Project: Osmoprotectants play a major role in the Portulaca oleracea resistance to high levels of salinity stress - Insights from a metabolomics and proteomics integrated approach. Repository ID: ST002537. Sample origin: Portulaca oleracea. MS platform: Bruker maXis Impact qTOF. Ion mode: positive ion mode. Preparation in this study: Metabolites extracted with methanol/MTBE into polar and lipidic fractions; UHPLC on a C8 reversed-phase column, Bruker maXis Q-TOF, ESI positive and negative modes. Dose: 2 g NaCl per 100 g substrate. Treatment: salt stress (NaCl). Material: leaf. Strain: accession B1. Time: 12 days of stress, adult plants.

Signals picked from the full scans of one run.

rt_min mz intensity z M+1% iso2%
5.19 297.878 9.4e2 - - -
5.19 1071.267 8.6e2 2 87 -
5.19 1041.744 8.1e2 2 125 -
5.20 546.536 1.8e3 - - -
5.20 428.397 1.6e3 - - -
5.20 894.651 1.1e3 - - -
5.20 547.538 1.1e3 - - -
5.20 359.316 9.7e2 - - -
5.20 952.694 9.6e2 - - -
5.20 642.803 8.2e2 - - -
5.21 587.358 1.2e3 - - -
5.21 681.161 1.1e3 - - -
5.21 925.662 1.1e3 1 75 -
5.21 453.404 9.6e2 - - -
5.21 821.594 9.0e2 - - -
5.23 947.577 1.1e3 - - -
5.23 874.632 9.8e2 - - -
5.23 486.306 9.6e2 - - -
5.24 816.646 1.2e3 1 60 -
5.24 431.425 9.0e2 - - -
5.24 490.426 8.7e2 - - -
5.24 798.639 8.4e2 - - -
5.25 473.400 1.4e3 1 48 -
5.25 445.368 1.0e3 - - -
5.25 526.430 9.7e2 - - -
5.25 803.592 9.2e2 - - -
5.25 413.415 1.9e3 - - -
5.25 933.345 9.0e2 - - -
5.26 509.849 9.6e2 - - -
5.26 306.894 8.7e2 - - -
5.26 331.923 8.4e2 - - -
5.27 875.303 9.5e2 - - -
5.27 855.287 8.1e2 - - -
5.28 867.622 8.3e2 - - -
5.29 430.912 9.6e2 - - -
5.30 664.464 1.0e3 - - -
5.30 759.566 9.7e2 - - -
5.30 797.915 1.1e3 - - -
5.31 777.897 1.1e3 - - -
5.32 1013.226 1.0e3 - - -
5.32 855.955 1.0e3 - - -
5.32 550.629 9.3e2 - - -
5.32 805.608 9.1e2 - - -
5.32 913.665 8.1e2 - - -
5.33 751.536 9.0e2 - - -
5.34 450.380 1.7e3 - - -
5.34 781.058 1.0e3 - - -
5.34 897.142 9.2e2 - - -
5.34 816.593 8.8e2 - - -
5.35 823.571 1.2e3 - - -
5.35 300.896 9.7e2 - - -
5.36 593.514 1.8e3 1 52 -
5.37 802.640 2.3e3 1 54 -
5.37 816.926 1.3e3 - - -
5.37 473.829 1.0e3 - - -
5.37 415.391 9.2e2 - - -
5.37 722.513 9.1e2 2 77 -
5.37 661.815 8.1e2 - - -
5.38 870.622 1.5e3 - - -
5.39 410.387 1.6e3 - - -
5.39 360.323 8.4e2 - - -
5.40 660.485 8.1e2 - - -
5.41 700.507 8.5e2 - - -
5.42 772.585 1.5e3 1 55 -
5.42 894.316 1.2e3 - - -
5.42 759.566 1.1e3 - - -
5.42 511.471 1.0e3 - - -
5.42 810.079 1.0e3 - - -
5.42 1100.287 8.5e2 - - -
5.44 381.298 1.9e3 - - -
5.44 308.194 1.0e3 - - -
5.44 781.057 8.8e2 - - -
5.45 383.367 1.7e3 - - -
5.45 871.625 9.1e2 - - -
5.45 851.763 1.9e3 1 67 -
5.45 432.421 1.5e3 - - -
5.45 436.278 1.4e3 - - -
5.45 359.316 1.3e3 - - -
5.45 867.620 9.5e2 - - -
5.45 473.829 8.9e2 - - -
5.46 297.879 1.1e3 - - -
5.46 619.530 1.0e3 - - -
5.46 455.387 9.9e2 - - -
5.46 680.480 8.2e2 - - -
5.46 720.525 8.1e2 - - -
5.48 453.348 1.3e3 - - -
5.48 339.290 1.1e3 - - -
5.48 952.359 9.5e2 - - -
5.49 638.563 1.4e3 - - -
5.49 1041.746 1.1e3 - - -
5.49 433.333 8.9e2 - - -
5.50 678.618 1.7e3 1 61 -
5.50 719.856 1.3e3 - - -
5.50 549.407 1.0e3 - - -
5.50 879.821 9.0e2 - - -
5.50 290.185 8.9e2 - - -
5.50 369.350 8.3e2 - - -
5.51 983.705 1.2e3 - - -
5.51 372.319 1.1e3 - - -
5.51 835.940 1.1e3 - - -
5.51 838.599 1.0e3 2 89 -
5.51 345.135 8.4e2 - - -
5.51 701.175 8.1e2 - - -
5.52 435.361 1.7e3 - - -
5.52 683.573 1.0e3 - - -
5.52 664.466 1.0e3 - - -
5.52 661.815 9.2e2 - - -
5.53 601.519 1.1e3 - - -
5.53 430.911 1.1e3 - - -
5.53 495.834 9.2e2 - - -
5.53 933.011 8.8e2 - - -
5.53 739.872 8.2e2 - - -
5.54 855.622 1.4e3 - - -
5.54 1521.972 1.0e3 - - -
5.54 778.566 9.2e2 - - -
5.54 809.580 8.6e2 - - -
5.54 300.897 8.3e2 - - -
5.55 971.704 1.1e3 - - -
5.55 1012.725 9.6e2 - - -
5.55 722.515 8.5e2 - - -
5.55 893.979 8.7e2 - - -
5.56 759.221 1.4e3 - - -
5.57 360.323 9.0e2 - - -
5.58 482.405 1.2e3 - - -
5.58 913.664 1.1e3 - - -
5.58 897.140 9.1e2 - - -
5.59 451.334 1.0e3 - - -
5.60 955.689 1.0e3 - - -
5.60 371.228 8.2e2 - - -
5.60 836.611 1.2e3 - - -
5.60 720.190 1.1e3 - - -
5.60 378.900 1.0e3 - - -
5.60 486.306 9.8e2 - - -
5.61 972.038 1.2e3 - - -
5.61 595.507 8.6e2 - - -
5.62 984.205 1.0e3 2 87 -
5.62 354.285 1.0e3 - - -
5.62 868.121 9.2e2 - - -
5.62 315.156 8.9e2 - - -
5.62 700.552 8.9e2 - - -
5.62 1013.226 8.0e2 - - -
5.63 322.914 2.2e3 - - -
5.63 429.373 1.9e3 - - -
5.63 495.832 1.3e3 - - -
5.63 297.878 1.1e3 - - -
5.63 461.363 1.0e3 - - -
5.63 778.902 9.6e2 - - -
5.63 693.494 9.2e2 - - -
5.63 509.849 8.9e2 - - -
5.63 868.683 8.6e2 - - -
5.64 855.956 1.0e3 - - -
5.64 874.634 8.9e2 3 100 -
5.64 926.162 8.4e2 - - -
5.65 441.409 1.5e3 - - -
5.65 896.651 1.4e3 1 70 -
5.65 611.479 1.1e3 - - -
5.65 587.358 1.1e3 - - -
5.65 295.300 9.8e2 - - -
5.66 301.141 2.1e3 - - -
5.66 700.842 9.9e2 - - -
5.66 782.571 8.7e2 - - -
5.67 473.828 1.1e3 - - -
5.67 777.896 1.0e3 - - -
5.67 642.800 8.4e2 - - -
5.69 595.507 9.9e2 - - -
5.70 423.399 1.2e3 - - -
5.70 345.136 1.1e3 - - -
5.70 664.464 8.8e2 - - -
5.71 809.578 9.5e2 - - -
5.72 619.529 1.3e3 - - -
5.72 430.913 9.3e2 - - -
5.73 658.490 2.3e3 1 58 -
5.73 802.632 1.3e3 - - -
5.73 768.628 1.1e3 1 73 -
5.74 1129.312 8.8e2 - - -
5.74 739.870 8.8e2 - - -
5.74 492.839 8.4e2 - - -
5.75 797.914 9.9e2 - - -
5.75 700.509 9.7e2 - - -
5.77 324.153 1.2e3 - - -
5.77 505.853 1.1e3 - - -
5.77 913.999 9.1e2 - - -
5.78 1439.932 1.9e3 - - -
5.78 453.784 1.1e3 - - -
5.78 1051.496 1.0e3 - - -
5.78 371.228 9.1e2 - - -
5.78 1282.811 8.8e2 1 121 -
5.78 952.357 8.6e2 - - -
5.79 983.514 1.7e3 1 69 -
5.79 739.202 9.5e2 - - -
5.79 1042.245 9.3e2 - - -
5.80 907.521 1.9e3 - - -
5.80 953.523 1.1e3 - - -
5.80 925.530 1.1e3 - - -
5.80 897.142 9.4e2 2 106 -
5.80 550.629 8.8e2 - - -
5.80 543.493 8.2e2 - - -
5.80 893.982 1.1e3 - - -
5.80 430.913 9.5e2 - - -
5.80 1023.687 8.1e2 - - -
